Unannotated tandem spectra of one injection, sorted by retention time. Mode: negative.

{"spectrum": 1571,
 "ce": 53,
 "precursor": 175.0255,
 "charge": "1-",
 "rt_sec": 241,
 "Mz": [53.0741, 87.0096, 91.9749, 120.9698],
 "I": [612, 756, 999, 617]}

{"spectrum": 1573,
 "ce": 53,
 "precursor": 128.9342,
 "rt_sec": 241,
 "Mz": [57.6137, 63.8963, 85.0298, 91.9731],
 "I": [477, 468, 999, 783]}

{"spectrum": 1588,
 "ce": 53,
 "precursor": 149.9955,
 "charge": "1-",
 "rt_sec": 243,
 "Mz": [55.9451, 62.7089, 78.2058, 82.8849, 84.6795, 86.4272, 109.7583, 149.9959],
 "I": [432, 504, 644, 537, 438, 477, 466, 999]}

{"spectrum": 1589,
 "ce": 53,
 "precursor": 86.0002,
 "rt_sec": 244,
 "Mz": [56.3296, 59.0598, 65.3568, 73.2243, 75.3832, 86.0003],
 "I": [184, 188, 211, 210, 280, 999]}

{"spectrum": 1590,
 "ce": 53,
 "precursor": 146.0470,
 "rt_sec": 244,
 "Mz": [74.0248, 84.0459, 91.9752, 126.8355],
 "I": [999, 906, 614, 449]}

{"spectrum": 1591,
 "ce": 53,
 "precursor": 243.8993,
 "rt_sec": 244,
 "Mz": [61.9882, 99.9267, 103.9126, 159.6152],
 "I": [999, 135, 98, 117]}

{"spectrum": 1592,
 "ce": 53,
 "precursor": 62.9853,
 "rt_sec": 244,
 "Mz": [62.9853, 62.9924],
 "I": [999, 288]}

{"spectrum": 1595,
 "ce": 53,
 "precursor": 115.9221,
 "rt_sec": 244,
 "Mz": [50.3113, 58.6831, 63.5393, 77.1164, 78.9828],
 "I": [854, 928, 833, 962, 999]}

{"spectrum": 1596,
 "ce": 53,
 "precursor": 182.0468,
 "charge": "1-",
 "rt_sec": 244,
 "Mz": [55.0564, 95.9351, 103.8869, 108.0466, 138.0573, 182.0468],
 "I": [328, 473, 390, 999, 942, 469]}

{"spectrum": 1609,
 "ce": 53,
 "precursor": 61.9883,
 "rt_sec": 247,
 "Mz": [61.9882],
 "I": [999]}

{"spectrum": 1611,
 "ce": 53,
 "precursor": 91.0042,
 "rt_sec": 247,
 "Mz": [50.3035, 52.3855, 57.2249, 73.3744, 83.3140],
 "I": [690, 798, 858, 780, 999]}

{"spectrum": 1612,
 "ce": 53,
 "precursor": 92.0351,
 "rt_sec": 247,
 "Mz": [59.9260, 71.9397, 76.0116, 89.0068, 92.0352],
 "I": [187, 228, 193, 203, 999]}

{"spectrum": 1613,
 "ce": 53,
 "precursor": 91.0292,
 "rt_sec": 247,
 "Mz": [50.1054, 54.6998, 63.0597, 74.5649, 76.3477, 82.0734, 85.4422, 91.0294],
 "I": [176, 174, 192, 194, 190, 220, 208, 999]}

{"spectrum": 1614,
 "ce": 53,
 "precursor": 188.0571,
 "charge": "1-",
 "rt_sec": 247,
 "Mz": [91.9747, 102.0572, 115.0220, 128.0370, 155.9993, 172.8077],
 "I": [884, 665, 999, 815, 538, 541]}

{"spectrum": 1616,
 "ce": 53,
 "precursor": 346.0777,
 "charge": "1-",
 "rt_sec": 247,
 "Mz": [61.9882, 124.1633, 163.9054, 241.1445],
 "I": [819, 802, 999, 928]}

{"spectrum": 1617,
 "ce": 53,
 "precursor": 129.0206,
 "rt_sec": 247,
 "Mz": [67.7815, 85.9042, 89.4440, 112.8801],
 "I": [823, 841, 999, 895]}

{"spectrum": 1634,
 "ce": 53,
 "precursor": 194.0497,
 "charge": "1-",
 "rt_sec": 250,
 "Mz": [79.9577, 80.9656, 106.9823, 174.9924, 194.0498],
 "I": [999, 82, 99, 50, 467]}

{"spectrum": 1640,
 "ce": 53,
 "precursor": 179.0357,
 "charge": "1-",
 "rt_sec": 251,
 "Mz": [57.9755, 134.0382, 135.0464, 179.0360],
 "I": [270, 203, 999, 274]}

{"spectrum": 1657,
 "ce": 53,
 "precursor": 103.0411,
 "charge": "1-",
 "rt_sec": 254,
 "Mz": [57.0344, 59.0137, 71.0275, 73.0298, 103.0412],
 "I": [665, 668, 299, 454, 999]}

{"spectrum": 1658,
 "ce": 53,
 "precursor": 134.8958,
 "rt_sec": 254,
 "Mz": [51.0406, 72.9259, 92.9889, 99.9267, 134.8962],
 "I": [146, 170, 162, 418, 999]}

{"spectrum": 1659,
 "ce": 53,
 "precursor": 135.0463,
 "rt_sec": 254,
 "Mz": [91.9749, 99.9268, 135.0466],
 "I": [999, 893, 968]}

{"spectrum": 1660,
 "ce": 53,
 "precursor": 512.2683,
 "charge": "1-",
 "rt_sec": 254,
 "Mz": [79.9577, 80.9657, 106.9817, 222.9635, 306.6951, 360.7195, 461.8789, 512.2662],
 "I": [999, 135, 116, 110, 102, 100, 93, 807]}

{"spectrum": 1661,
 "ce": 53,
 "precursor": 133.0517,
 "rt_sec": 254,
 "Mz": [55.8943, 77.9785, 83.9801, 133.0521],
 "I": [527, 606, 654, 999]}

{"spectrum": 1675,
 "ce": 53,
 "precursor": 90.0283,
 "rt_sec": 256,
 "Mz": [54.4246, 59.4609, 71.9046, 90.0285],
 "I": [38, 35, 36, 999]}

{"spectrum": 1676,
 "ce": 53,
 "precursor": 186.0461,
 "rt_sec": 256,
 "Mz": [61.9998, 68.0437, 71.8847, 91.9761, 114.0257, 186.0462],
 "I": [139, 125, 157, 211, 999, 857]}

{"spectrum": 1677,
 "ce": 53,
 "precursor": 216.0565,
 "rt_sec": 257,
 "Mz": [55.6813, 56.5142, 61.1339, 62.6091, 72.0216, 82.2654, 108.1885, 114.0258, 216.0569],
 "I": [120, 132, 122, 124, 126, 125, 134, 999, 544]}

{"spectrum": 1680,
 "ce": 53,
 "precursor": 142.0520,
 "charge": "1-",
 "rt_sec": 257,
 "Mz": [51.1172, 58.0297, 81.1993, 94.5013, 100.0413],
 "I": [270, 342, 286, 283, 999]}

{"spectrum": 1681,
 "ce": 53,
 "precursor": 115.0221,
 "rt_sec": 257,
 "Mz": [56.7559, 115.0225],
 "I": [474, 999]}

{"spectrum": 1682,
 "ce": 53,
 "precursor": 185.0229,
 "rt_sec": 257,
 "Mz": [50.9802, 59.0195, 91.9754, 100.1253, 144.0566],
 "I": [493, 602, 999, 655, 635]}

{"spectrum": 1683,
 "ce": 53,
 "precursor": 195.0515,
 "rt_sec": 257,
 "Mz": [69.7482, 80.9652, 98.7600, 106.0166, 149.4891, 154.8427],
 "I": [604, 999, 813, 632, 715, 709]}

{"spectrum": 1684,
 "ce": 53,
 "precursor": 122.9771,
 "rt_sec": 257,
 "Mz": [79.9577, 84.7477, 94.9816, 97.4602, 101.2030, 122.9771],
 "I": [999, 105, 180, 99, 106, 340]}

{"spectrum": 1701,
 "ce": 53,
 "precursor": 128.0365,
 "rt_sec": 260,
 "Mz": [53.5822, 57.1202, 73.7304, 102.5192, 128.0365],
 "I": [269, 220, 242, 257, 999]}

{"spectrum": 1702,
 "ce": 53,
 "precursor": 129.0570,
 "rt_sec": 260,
 "Mz": [52.9791, 59.8868, 60.9595, 85.0301, 91.9758],
 "I": [606, 592, 590, 999, 808]}

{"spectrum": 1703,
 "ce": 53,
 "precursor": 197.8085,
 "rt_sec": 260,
 "Mz": [50.7292, 51.5614, 57.6207, 59.1332, 68.8526, 82.0301, 110.3167, 131.2503, 162.8405, 163.3288],
 "I": [470, 398, 480, 444, 447, 516, 468, 530, 999, 472]}

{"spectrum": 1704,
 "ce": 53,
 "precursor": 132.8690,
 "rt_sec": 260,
 "Mz": [71.0141, 72.9932, 102.9124, 123.0636, 132.8692],
 "I": [327, 244, 335, 340, 999]}

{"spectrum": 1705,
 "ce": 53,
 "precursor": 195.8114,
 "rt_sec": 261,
 "Mz": [69.0947, 103.8352, 135.7174, 160.8437, 175.4135, 195.8125],
 "I": [440, 457, 509, 999, 574, 848]}

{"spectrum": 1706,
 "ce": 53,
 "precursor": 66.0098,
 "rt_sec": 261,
 "Mz": [60.8386, 64.4286, 66.0098],
 "I": [43, 55, 999]}

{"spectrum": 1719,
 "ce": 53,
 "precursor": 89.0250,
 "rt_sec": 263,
 "Mz": [71.0139, 87.0094, 89.0252],
 "I": [32, 21, 999]}

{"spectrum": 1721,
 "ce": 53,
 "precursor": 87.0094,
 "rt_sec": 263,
 "Mz": [63.7670, 66.4276, 82.7860, 87.0095],
 "I": [227, 191, 194, 999]}

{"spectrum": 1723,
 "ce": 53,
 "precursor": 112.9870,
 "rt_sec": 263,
 "Mz": [54.2426, 68.9958, 87.2910, 91.9740, 94.1330],
 "I": [67, 999, 82, 133, 80]}

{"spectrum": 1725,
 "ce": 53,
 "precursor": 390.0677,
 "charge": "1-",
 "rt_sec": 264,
 "Mz": [52.6261, 55.4177, 57.0064, 69.5283, 75.1341, 75.7057, 290.4924],
 "I": [685, 603, 750, 753, 829, 844, 999]}

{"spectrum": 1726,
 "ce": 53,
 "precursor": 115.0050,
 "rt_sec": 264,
 "Mz": [55.0127, 55.0871, 55.3485, 88.3356, 88.9273, 106.7992],
 "I": [755, 714, 769, 903, 972, 999]}

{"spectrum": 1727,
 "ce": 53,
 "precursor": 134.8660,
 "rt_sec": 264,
 "Mz": [54.0805, 95.0123, 99.9269, 115.0221, 120.0296, 134.8668],
 "I": [203, 217, 543, 353, 258, 999]}

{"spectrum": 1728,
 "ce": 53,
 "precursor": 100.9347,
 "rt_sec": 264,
 "Mz": [62.9543],
 "I": [999]}

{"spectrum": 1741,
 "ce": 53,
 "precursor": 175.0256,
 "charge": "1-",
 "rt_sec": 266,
 "Mz": [55.3610, 63.0719, 65.2575, 69.0346, 87.0093, 128.5362],
 "I": [81, 85, 76, 164, 999, 112]}

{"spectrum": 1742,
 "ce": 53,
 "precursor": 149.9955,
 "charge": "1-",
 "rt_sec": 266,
 "Mz": [56.0464, 56.9559, 91.9752, 106.0059, 149.9959],
 "I": [432, 377, 472, 937, 999]}

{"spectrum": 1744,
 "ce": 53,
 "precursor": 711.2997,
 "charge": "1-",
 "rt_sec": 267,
 "Mz": [79.9577, 80.9660, 91.9745, 132.0470, 225.0921, 419.4703, 498.2892, 511.5258, 632.2806, 638.3564],
 "I": [999, 201, 96, 92, 91, 101, 693, 98, 106, 108]}

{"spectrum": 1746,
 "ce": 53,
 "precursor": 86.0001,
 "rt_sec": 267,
 "Mz": [63.0080, 74.0248, 83.9853, 86.0001],
 "I": [212, 228, 211, 999]}

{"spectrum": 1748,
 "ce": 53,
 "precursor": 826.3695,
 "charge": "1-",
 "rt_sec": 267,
 "Mz": [79.9577, 91.9733, 137.9031, 243.9216, 305.7570, 498.2906, 538.1800, 602.2507, 709.7250],
 "I": [948, 260, 223, 231, 253, 999, 256, 250, 280]}

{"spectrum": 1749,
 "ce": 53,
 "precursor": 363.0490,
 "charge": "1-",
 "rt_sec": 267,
 "Mz": [54.4021, 62.1954, 79.5316, 127.9486, 275.0815, 359.7582],
 "I": [701, 718, 815, 923, 855, 999]}

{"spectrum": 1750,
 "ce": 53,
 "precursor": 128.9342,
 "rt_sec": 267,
 "Mz": [51.1212, 51.9826, 54.2874, 55.4981, 57.2756, 62.1898, 84.9437, 85.0300],
 "I": [550, 489, 491, 484, 433, 542, 999, 969]}

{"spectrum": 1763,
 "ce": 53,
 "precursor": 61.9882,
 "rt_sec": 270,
 "Mz": [61.9883],
 "I": [999]}

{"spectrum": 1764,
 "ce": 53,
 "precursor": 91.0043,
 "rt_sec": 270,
 "Mz": [81.7486],
 "I": [999]}

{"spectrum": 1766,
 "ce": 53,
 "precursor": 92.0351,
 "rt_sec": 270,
 "Mz": [60.9229, 84.0869, 92.0353],
 "I": [130, 143, 999]}

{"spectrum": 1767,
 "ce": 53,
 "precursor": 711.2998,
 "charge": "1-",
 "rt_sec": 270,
 "Mz": [79.9578, 80.9655, 113.1356, 212.0033, 294.2643, 367.7065, 381.2878, 498.2914, 499.2937],
 "I": [999, 239, 93, 113, 100, 111, 118, 228, 355]}

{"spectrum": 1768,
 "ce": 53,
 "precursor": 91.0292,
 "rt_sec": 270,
 "Mz": [59.4179, 67.2717, 91.0294],
 "I": [258, 253, 999]}

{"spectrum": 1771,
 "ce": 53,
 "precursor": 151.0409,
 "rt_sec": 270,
 "Mz": [54.9524, 80.9656, 89.8620, 91.9718, 91.9777, 136.0183, 151.0413],
 "I": [260, 675, 399, 680, 740, 456, 999]}

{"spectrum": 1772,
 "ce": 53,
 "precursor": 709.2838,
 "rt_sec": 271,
 "Mz": [71.8883, 79.9577, 80.9656, 91.9725, 92.0512, 112.8508, 132.0469, 212.0030, 496.2727, 656.1259],
 "I": [75, 999, 175, 203, 68, 78, 83, 100, 293, 82]}

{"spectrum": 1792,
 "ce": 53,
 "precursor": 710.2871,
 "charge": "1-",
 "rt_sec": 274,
 "Mz": [79.9577, 80.9656, 106.8549, 119.8970, 212.0035, 256.1995, 497.2786, 696.4937],
 "I": [999, 201, 85, 103, 181, 92, 318, 120]}

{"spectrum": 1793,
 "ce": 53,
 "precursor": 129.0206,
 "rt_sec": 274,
 "Mz": [52.7699, 54.7271, 72.6658, 84.9437, 101.0150],
 "I": [999, 672, 898, 942, 848]}

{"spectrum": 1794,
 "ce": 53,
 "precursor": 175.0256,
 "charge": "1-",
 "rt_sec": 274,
 "Mz": [55.4882, 56.8750, 87.0091, 90.5975, 113.7797, 146.0473],
 "I": [432, 524, 759, 633, 594, 999]}

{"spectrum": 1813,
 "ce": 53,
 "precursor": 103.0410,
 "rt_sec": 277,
 "Mz": [57.0345, 59.0136, 73.0297, 91.9758, 103.0412],
 "I": [897, 606, 793, 706, 999]}

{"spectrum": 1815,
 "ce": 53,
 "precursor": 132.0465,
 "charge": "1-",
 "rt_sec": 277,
 "Mz": [61.9502, 68.9963, 91.9712, 91.9763, 132.0470],
 "I": [478, 398, 505, 883, 999]}

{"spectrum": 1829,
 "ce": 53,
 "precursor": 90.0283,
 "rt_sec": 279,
 "Mz": [55.0112, 66.8708, 70.3304, 75.7938, 85.1171, 85.8480, 90.0285],
 "I": [38, 40, 41, 40, 44, 38, 999]}

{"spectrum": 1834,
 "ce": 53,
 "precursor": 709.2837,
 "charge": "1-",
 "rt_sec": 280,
 "Mz": [79.9577, 80.9655, 81.9537, 106.9819, 147.8564, 212.0033, 415.4318, 498.2883],
 "I": [999, 184, 124, 60, 60, 85, 70, 485]}

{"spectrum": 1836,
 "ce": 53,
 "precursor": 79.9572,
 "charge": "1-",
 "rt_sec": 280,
 "Mz": [52.9426, 57.4379, 65.6795, 79.9576],
 "I": [45, 40, 55, 999]}

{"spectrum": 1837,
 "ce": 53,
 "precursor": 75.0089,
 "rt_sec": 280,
 "Mz": [56.3769, 64.0833, 68.7470, 75.0088],
 "I": [167, 175, 160, 999]}

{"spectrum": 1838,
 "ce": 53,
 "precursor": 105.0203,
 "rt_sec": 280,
 "Mz": [59.0135, 67.0783, 72.9933, 75.0090, 84.9424, 87.0236, 105.0204],
 "I": [191, 155, 241, 394, 186, 210, 999]}

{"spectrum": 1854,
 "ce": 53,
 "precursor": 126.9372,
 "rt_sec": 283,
 "Mz": [53.2647, 57.3540, 82.9465, 91.9775, 113.5878, 124.5684],
 "I": [637, 670, 999, 774, 957, 699]}

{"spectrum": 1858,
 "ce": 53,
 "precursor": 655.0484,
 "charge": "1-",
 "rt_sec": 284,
 "Mz": [61.9212, 65.9739, 100.8536, 115.9916, 115.9997],
 "I": [894, 883, 968, 999, 913]}

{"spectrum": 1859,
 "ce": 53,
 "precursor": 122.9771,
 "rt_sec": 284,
 "Mz": [66.9695, 79.9577, 94.9818, 122.9773],
 "I": [77, 999, 142, 179]}

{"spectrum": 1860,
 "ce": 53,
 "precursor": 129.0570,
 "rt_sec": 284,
 "Mz": [62.9176, 64.2830, 65.8787, 84.9437, 85.0300],
 "I": [607, 737, 709, 787, 999]}

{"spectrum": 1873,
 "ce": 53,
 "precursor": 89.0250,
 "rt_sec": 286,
 "Mz": [71.0139, 87.0092, 89.0250],
 "I": [28, 17, 999]}

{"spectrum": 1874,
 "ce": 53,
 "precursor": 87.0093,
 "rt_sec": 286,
 "Mz": [53.5919, 59.0138, 64.2563, 80.8873, 87.0095],
 "I": [170, 230, 155, 176, 999]}

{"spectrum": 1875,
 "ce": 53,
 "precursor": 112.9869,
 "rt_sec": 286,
 "Mz": [64.0404, 65.5878, 68.9957, 85.6815, 91.9743, 96.7146],
 "I": [54, 55, 999, 62, 64, 62]}

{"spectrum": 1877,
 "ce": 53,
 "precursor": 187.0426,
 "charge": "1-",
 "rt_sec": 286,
 "Mz": [52.3147, 64.8172, 76.2605, 80.9240, 115.0222, 187.0430],
 "I": [70, 76, 82, 82, 999, 604]}

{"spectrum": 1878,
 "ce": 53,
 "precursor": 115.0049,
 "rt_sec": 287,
 "Mz": [65.7958, 71.0139, 76.7190, 79.4562, 102.5430],
 "I": [705, 892, 999, 987, 735]}

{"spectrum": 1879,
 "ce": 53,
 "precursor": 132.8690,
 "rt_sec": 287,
 "Mz": [71.0141, 91.9764, 125.0858, 132.8694],
 "I": [222, 204, 182, 999]}

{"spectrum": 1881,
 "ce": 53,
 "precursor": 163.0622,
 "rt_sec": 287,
 "Mz": [50.9537, 61.2541, 61.3697, 72.5392, 78.7795, 96.5845, 116.6652, 161.2808],
 "I": [815, 999, 944, 907, 874, 978, 994, 970]}

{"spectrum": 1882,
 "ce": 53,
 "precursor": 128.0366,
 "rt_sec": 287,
 "Mz": [56.1164, 61.3237, 64.4148, 94.6471, 96.7558, 106.1596, 128.0361],
 "I": [372, 377, 349, 377, 366, 399, 999]}

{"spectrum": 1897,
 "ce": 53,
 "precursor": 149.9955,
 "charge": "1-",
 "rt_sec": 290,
 "Mz": [55.2917, 58.0778, 63.8477, 66.7548, 80.8093, 83.4029, 86.4850, 106.0061, 149.9953],
 "I": [377, 371, 474, 376, 482, 373, 468, 646, 999]}

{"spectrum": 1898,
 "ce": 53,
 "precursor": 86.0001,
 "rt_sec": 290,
 "Mz": [58.9120, 67.4148, 74.8925, 86.0001],
 "I": [177, 200, 217, 999]}

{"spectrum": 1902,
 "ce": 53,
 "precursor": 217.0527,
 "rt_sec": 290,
 "Mz": [81.0176, 93.0354, 115.0221, 212.0847, 217.0530],
 "I": [266, 470, 999, 224, 797]}

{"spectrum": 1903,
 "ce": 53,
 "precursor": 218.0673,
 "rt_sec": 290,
 "Mz": [77.8958, 79.3043, 83.7090, 88.2518, 108.8559, 116.6592, 119.1226, 126.7602],
 "I": [777, 867, 774, 872, 791, 845, 999, 981]}

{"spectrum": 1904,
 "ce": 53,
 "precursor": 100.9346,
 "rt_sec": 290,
 "Mz": [52.7041, 53.4739, 60.2497, 75.9360, 100.9348],
 "I": [629, 756, 639, 819, 999]}

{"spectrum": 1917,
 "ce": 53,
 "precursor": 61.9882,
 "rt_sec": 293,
 "Mz": [61.9882],
 "I": [999]}

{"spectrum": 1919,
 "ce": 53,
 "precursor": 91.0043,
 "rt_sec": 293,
 "Mz": [50.9535, 51.2642, 55.4490, 63.2551],
 "I": [999, 914, 934, 994]}

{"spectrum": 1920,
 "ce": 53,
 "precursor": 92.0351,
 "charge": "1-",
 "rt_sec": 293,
 "Mz": [59.1483, 60.9774, 68.2753, 72.7784, 92.0352],
 "I": [134, 110, 119, 131, 999]}

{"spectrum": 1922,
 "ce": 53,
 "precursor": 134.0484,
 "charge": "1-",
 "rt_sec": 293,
 "Mz": [56.3020, 77.3159, 92.0261, 107.0376, 128.5484, 134.0487],
 "I": [109, 114, 132, 588, 145, 999]}

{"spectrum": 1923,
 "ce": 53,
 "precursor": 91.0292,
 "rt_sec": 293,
 "Mz": [50.5484, 50.7035, 51.6725, 53.5279, 69.2756, 91.0294],
 "I": [283, 291, 203, 214, 246, 999]}

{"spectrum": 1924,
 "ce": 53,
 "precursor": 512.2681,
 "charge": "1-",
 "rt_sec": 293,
 "Mz": [79.9578, 187.9549, 199.0844, 273.1750, 397.6616, 473.4915, 498.6939, 512.2677],
 "I": [999, 141, 142, 155, 160, 151, 153, 757]}

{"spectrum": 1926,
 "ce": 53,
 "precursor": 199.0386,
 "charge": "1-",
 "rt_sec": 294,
 "Mz": [51.0399, 91.9747, 116.1091, 169.0951],
 "I": [642, 999, 734, 840]}

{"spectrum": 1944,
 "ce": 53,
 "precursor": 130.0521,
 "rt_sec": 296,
 "Mz": [53.5748, 58.0296, 60.2520, 81.8817, 88.0410, 117.2204],
 "I": [264, 999, 292, 326, 704, 298]}

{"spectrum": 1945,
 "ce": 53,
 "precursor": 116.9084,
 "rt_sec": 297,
 "Mz": [61.0685, 73.0295, 99.9269],
 "I": [194, 242, 999]}

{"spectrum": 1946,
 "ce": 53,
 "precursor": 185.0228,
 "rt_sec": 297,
 "Mz": [50.0195, 50.3004, 50.9181, 51.3108, 56.5992, 84.8703, 85.7372, 169.6634, 183.4548],
 "I": [654, 727, 645, 618, 706, 821, 769, 999, 929]}

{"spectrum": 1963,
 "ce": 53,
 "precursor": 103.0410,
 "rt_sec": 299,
 "Mz": [57.0343, 59.0136, 73.0297, 75.1052, 103.0413],
 "I": [804, 392, 686, 298, 999]}

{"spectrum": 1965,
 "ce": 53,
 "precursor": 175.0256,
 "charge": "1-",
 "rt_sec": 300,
 "Mz": [72.9396, 116.0519, 159.0139, 164.0317],
 "I": [793, 999, 867, 736]}

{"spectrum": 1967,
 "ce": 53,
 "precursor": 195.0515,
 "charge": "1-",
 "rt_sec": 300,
 "Mz": [53.8503, 89.5975, 91.4985, 107.0839],
 "I": [798, 999, 829, 860]}

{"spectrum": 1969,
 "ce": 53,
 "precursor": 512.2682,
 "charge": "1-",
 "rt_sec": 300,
 "Mz": [57.0403, 79.9577, 100.0920, 103.0945, 139.0394, 335.8103],
 "I": [214, 999, 226, 234, 337, 253]}

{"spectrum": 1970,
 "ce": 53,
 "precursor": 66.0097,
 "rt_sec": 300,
 "Mz": [61.6790, 66.0097],
 "I": [36, 999]}

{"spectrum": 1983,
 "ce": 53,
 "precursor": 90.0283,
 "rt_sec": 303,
 "Mz": [55.1921, 56.4997, 90.0284],
 "I": [46, 50, 999]}

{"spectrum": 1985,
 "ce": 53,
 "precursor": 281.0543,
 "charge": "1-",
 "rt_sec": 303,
 "Mz": [64.9687, 91.9762, 198.1531, 237.1214],
 "I": [688, 999, 942, 894]}

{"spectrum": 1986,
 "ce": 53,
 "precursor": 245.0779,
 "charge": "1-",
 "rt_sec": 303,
 "Mz": [56.9085, 58.0297, 84.0096, 91.9735, 155.0471],
 "I": [393, 999, 867, 477, 683]}

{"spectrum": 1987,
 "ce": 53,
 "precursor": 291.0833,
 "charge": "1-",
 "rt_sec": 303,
 "Mz": [50.3834, 53.3981, 74.2138, 245.0770],
 "I": [530, 521, 608, 999]}

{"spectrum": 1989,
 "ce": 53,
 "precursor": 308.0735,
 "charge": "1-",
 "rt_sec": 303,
 "Mz": [61.9882, 63.3117, 81.3084, 98.4117, 151.6544, 287.0924],
 "I": [999, 193, 215, 285, 243, 243]}

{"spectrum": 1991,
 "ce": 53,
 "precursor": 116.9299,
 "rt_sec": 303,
 "Mz": [73.0294, 90.8795, 91.9724, 99.9268, 116.9297],
 "I": [331, 235, 203, 999, 858]}

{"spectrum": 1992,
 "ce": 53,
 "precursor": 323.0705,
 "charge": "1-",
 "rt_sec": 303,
 "Mz": [73.1038, 90.1218, 91.9759, 137.9451, 176.0190, 216.9280, 223.2236, 239.9958],
 "I": [599, 596, 999, 615, 913, 695, 758, 647]}

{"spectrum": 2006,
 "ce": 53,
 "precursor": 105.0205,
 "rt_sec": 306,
 "Mz": [59.0138, 62.0474, 72.9933, 75.0090, 105.0206],
 "I": [136, 27, 440, 306, 999]}

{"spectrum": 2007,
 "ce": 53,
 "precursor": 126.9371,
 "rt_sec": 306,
 "Mz": [54.5829, 55.1037, 57.1192, 82.9465, 89.6200, 90.7929, 91.9754, 113.1985],
 "I": [238, 236, 249, 999, 291, 291, 503, 291]}

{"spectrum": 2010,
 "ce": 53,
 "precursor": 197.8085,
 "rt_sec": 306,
 "Mz": [88.4349, 91.9732, 162.8403, 170.9863],
 "I": [379, 545, 999, 432]}

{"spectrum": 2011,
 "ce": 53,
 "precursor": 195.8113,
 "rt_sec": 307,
 "Mz": [51.9753, 56.7457, 64.5538, 72.6678, 90.3911, 102.4149, 160.8435, 163.6859],
 "I": [200, 203, 215, 228, 277, 258, 999, 237]}

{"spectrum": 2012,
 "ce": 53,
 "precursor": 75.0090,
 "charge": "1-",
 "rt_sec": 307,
 "Mz": [52.4957, 56.8348, 75.0091],
 "I": [286, 332, 999]}

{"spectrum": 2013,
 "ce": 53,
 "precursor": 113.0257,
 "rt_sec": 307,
 "Mz": [68.9958, 69.0345, 85.0302, 91.9745],
 "I": [999, 130, 121, 110]}

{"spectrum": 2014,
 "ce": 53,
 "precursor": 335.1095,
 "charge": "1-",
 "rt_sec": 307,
 "Mz": [55.0812, 61.9319, 89.0251, 91.9736, 117.9595, 134.8876, 196.8108],
 "I": [210, 227, 999, 266, 250, 240, 309]}

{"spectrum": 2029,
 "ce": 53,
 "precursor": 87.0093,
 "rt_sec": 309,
 "Mz": [52.0423, 61.5747, 87.0093],
 "I": [111, 130, 999]}

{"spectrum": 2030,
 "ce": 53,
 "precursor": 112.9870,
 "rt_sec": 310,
 "Mz": [56.5923, 61.4673, 64.7515, 67.5277, 68.2455, 68.9958, 69.0345, 75.1893, 82.3278, 85.0302],
 "I": [47, 50, 51, 64, 59, 999, 115, 57, 49, 90]}

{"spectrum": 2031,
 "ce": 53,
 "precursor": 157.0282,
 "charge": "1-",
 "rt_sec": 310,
 "Mz": [69.8013, 85.5867, 89.0252, 89.4611, 90.2006, 96.7694, 108.3208, 122.8734],
 "I": [681, 669, 999, 605, 763, 649, 695, 667]}

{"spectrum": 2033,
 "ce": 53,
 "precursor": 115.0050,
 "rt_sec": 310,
 "Mz": [58.3377, 65.7981],
 "I": [975, 999]}

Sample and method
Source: Rattus norvegicus
Acquired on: Thermo Q Exactive Orbitrap
Study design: Untargeted serum metabolomics of rats tested the effect of chronic social isolation, a depression model, and of chronic fluoxetine treatment. Group-housed control and isolated rats received fluoxetine or saline vehicle for 3 weeks.
Health: control (group housed)
Treatment: fluoxetine
Material: serum
Time: 3 weeks treatment
Dose: 15 mg/kg/day
Title: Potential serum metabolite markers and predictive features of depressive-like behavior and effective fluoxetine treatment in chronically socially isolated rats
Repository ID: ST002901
